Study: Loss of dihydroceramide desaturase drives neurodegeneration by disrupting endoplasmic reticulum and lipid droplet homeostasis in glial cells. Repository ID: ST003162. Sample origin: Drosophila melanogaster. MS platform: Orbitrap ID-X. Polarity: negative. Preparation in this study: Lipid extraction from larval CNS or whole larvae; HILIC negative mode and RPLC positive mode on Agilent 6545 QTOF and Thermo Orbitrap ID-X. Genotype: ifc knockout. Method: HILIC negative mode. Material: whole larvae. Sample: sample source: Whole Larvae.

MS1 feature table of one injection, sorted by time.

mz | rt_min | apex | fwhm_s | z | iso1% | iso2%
743.488 | 0.78 | 1.5e5 | 3 | 1 | 38 | -
527.306 | 0.78 | 1.0e5 | 4 | 1 | 37 | -
771.519 | 0.78 | 9.7e4 | 4 | 1 | 49 | -
611.399 | 0.78 | 5.0e4 | 4 | 1 | 40 | -
609.383 | 0.78 | 3.9e4 | 3 | 1 | 43 | -
367.231 | 0.78 | 3.9e4 | 3 | - | - | -
309.174 | 0.78 | 3.5e4 | 3 | - | - | -
353.215 | 0.78 | 3.4e4 | 4 | - | - | -
275.169 | 0.78 | 2.7e4 | 3 | - | - | -
770.508 | 0.78 | 2.3e4 | 3 | - | - | -
421.227 | 0.78 | 2.2e4 | 2 | - | - | -
337.205 | 0.78 | 2.1e4 | 3 | - | - | -
353.200 | 0.78 | 2.1e4 | 2 | - | - | -
541.322 | 0.78 | 2.1e4 | 2 | - | - | -
280.952 | 0.78 | 1.9e4 | 2 | - | - | -
589.388 | 0.78 | 1.8e4 | 3 | - | - | -
125.036 | 0.78 | 1.5e4 | 40 | - | - | -
171.103 | 0.78 | 1.5e4 | 5 | - | - | -
164.072 | 0.78 | 1.4e4 | 8 | - | - | -
297.153 | 0.79 | 1.8e5 | 4 | 1 | 16 | -
806.489 | 0.79 | 1.1e5 | 2 | - | - | -
307.195 | 0.79 | 9.4e4 | 4 | - | - | -
327.290 | 0.79 | 8.8e4 | 4 | 1 | 24 | -
473.283 | 0.79 | 6.6e4 | 4 | - | - | -
279.164 | 0.79 | 5.6e4 | 3 | - | - | -
773.536 | 0.79 | 5.3e4 | 4 | 1 | 53 | -
136.943 | 0.79 | 5.3e4 | 5 | - | - | -
691.457 | 0.79 | 5.1e4 | 3 | 1 | 42 | -
829.486 | 0.79 | 4.8e4 | 1 | - | - | -
374.270 | 0.79 | 3.6e4 | 3 | - | - | -
788.978 | 0.79 | 3.5e4 | 3 | - | - | -
355.321 | 0.79 | 3.3e4 | 4 | - | - | -
330.210 | 0.79 | 3.1e4 | 3 | - | - | -
356.226 | 0.79 | 2.4e4 | 3 | - | - | -
88.004 | 0.79 | 2.4e4 | 14 | - | - | -
121.030 | 0.79 | 2.3e4 | 7 | - | - | -
257.213 | 0.79 | 2.3e4 | 2 | - | - | -
148.040 | 0.79 | 1.6e4 | 26 | - | - | -
340.285 | 0.79 | 1.5e4 | 2 | - | - | -
143.035 | 0.79 | 1.4e4 | 15 | - | - | -
381.246 | 0.79 | 1.3e4 | 2 | - | - | -
110.025 | 0.79 | 1.3e4 | 14 | - | - | -
832.507 | 0.80 | 1.2e5 | 2 | - | - | -
328.195 | 0.80 | 2.4e4 | 2 | - | - | -
137.036 | 0.80 | 1.5e4 | 6 | - | - | -
201.070 | 0.81 | 3.3e4 | 2 | - | - | -
272.231 | 0.81 | 3.1e4 | 2 | - | - | -
157.087 | 0.81 | 2.2e4 | 2 | - | - | -
435.235 | 0.81 | 1.8e5 | 3 | - | - | -
743.488 | 0.81 | 1.0e5 | 3 | - | - | -
221.155 | 0.81 | 8.7e4 | 4 | - | - | -
248.582 | 0.81 | 7.1e4 | 4 | - | - | -
244.138 | 0.81 | 5.7e4 | 3 | - | - | -
809.511 | 0.81 | 5.2e4 | 2 | - | - | -
351.220 | 0.81 | 3.1e4 | 4 | - | - | -
138.031 | 0.81 | 2.8e4 | 41 | - | - | -
239.129 | 0.82 | 1.2e5 | 3 | - | - | -
236.106 | 0.82 | 1.0e5 | 4 | - | - | -
353.244 | 0.82 | 5.1e4 | 2 | - | - | -
779.471 | 0.83 | 1.6e5 | 4 | - | - | -
780.478 | 0.83 | 1.3e5 | 6 | - | - | -
829.490 | 0.83 | 1.3e5 | 3 | 1 | 52 | -
195.139 | 0.83 | 8.8e4 | 4 | - | - | -
393.262 | 0.83 | 5.4e4 | 2 | - | - | -
202.100 | 0.83 | 1.3e5 | 3 | - | - | -
209.095 | 0.84 | 1.1e5 | 2 | - | - | -
299.259 | 0.85 | 1.8e5 | 5 | - | - | -
269.213 | 0.85 | 1.8e5 | 6 | - | - | -
187.134 | 0.85 | 1.7e5 | 3 | - | - | -
202.096 | 0.85 | 1.6e5 | 4 | - | - | -
201.991 | 0.85 | 1.6e5 | 7 | - | - | -
201.071 | 0.85 | 1.4e5 | 3 | - | - | -
295.264 | 0.85 | 8.8e4 | 3 | - | - | -
408.275 | 0.85 | 8.8e4 | 8 | - | - | -
730.468 | 0.85 | 7.4e4 | 3 | - | - | -
309.280 | 0.85 | 7.2e4 | 3 | - | - | -
205.650 | 0.85 | 6.8e4 | 3 | - | - | -
115.076 | 0.85 | 5.6e4 | 44 | - | - | -
378.745 | 0.85 | 5.5e4 | 6 | - | - | -
267.233 | 0.86 | 1.7e5 | 5 | - | - | -
370.259 | 0.86 | 1.6e5 | 6 | - | - | -
297.280 | 0.86 | 1.2e5 | 7 | - | - | -
295.215 | 0.86 | 8.8e4 | 5 | - | - | -
453.395 | 0.86 | 8.2e4 | 3 | - | - | -
364.260 | 0.86 | 7.8e4 | 6 | - | - | -
91.030 | 0.86 | 7.6e4 | 44 | - | - | -
130.087 | 0.86 | 5.7e4 | 22 | - | - | -
699.480 | 0.86 | 5.4e4 | 5 | - | - | -
860.540 | 0.86 | 1.9e5 | 3 | - | - | -
779.474 | 0.86 | 1.8e5 | 6 | - | - | -
243.197 | 0.86 | 1.5e5 | 7 | - | - | -
411.294 | 0.86 | 1.2e5 | 6 | - | - | -
296.223 | 0.86 | 1.2e5 | 5 | - | - | -
202.098 | 0.87 | 2.0e5 | 3 | - | - | -
202.101 | 0.87 | 1.7e5 | 5 | - | - | -
202.091 | 0.87 | 1.7e5 | 5 | - | - | -
95.980 | 0.87 | 8.6e4 | 15 | - | - | -
685.466 | 0.87 | 8.4e4 | 3 | - | - | -
298.239 | 0.87 | 7.4e4 | 6 | - | - | -
183.619 | 0.88 | 1.9e5 | 4 | - | - | -
